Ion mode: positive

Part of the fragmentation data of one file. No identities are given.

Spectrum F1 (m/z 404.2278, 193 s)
404.228 100

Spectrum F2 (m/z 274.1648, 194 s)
274.165 100

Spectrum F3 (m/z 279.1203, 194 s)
279.120 100

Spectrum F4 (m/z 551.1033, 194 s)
551.103 100

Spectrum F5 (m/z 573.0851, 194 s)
573.085 100

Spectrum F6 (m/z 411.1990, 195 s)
411.199 100

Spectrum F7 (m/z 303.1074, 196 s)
303.107 100

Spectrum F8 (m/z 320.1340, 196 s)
320.134 100

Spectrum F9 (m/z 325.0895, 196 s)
325.089 100

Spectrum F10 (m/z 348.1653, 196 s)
348.165 100

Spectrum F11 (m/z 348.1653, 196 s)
50.779 13
51.560 14
54.009 12
57.126 12
72.211 70
72.578 12
85.161 13
96.835 100
111.194 11
167.306 14
168.868 13
182.658 12
285.752 15

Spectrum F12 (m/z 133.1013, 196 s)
133.101 100

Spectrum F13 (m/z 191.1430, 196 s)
191.143 100

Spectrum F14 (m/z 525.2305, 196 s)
525.231 100

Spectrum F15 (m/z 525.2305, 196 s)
53.924 5
120.926 5
294.850 6
335.095 6
339.939 4
413.261 5
427.246 5
435.160 5
525.231 100

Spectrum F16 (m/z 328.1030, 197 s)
327.105 100
328.103 51

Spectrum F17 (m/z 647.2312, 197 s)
647.231 100

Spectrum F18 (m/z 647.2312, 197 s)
85.998 12
93.123 13
182.023 14
197.910 13
426.042 13
647.228 100

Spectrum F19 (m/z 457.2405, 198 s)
457.241 100

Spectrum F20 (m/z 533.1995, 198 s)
533.200 100

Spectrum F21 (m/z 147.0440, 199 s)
145.050 1
147.044 100

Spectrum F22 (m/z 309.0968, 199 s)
309.097 100

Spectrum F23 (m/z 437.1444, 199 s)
437.144 100

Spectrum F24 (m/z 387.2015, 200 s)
387.202 100

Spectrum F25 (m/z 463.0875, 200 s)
463.088 100

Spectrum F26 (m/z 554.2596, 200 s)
554.260 100

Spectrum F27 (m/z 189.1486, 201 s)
189.149 100

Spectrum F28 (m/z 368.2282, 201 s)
368.228 100

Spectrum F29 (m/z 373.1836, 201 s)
373.183 100

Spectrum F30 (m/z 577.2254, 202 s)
577.226 100
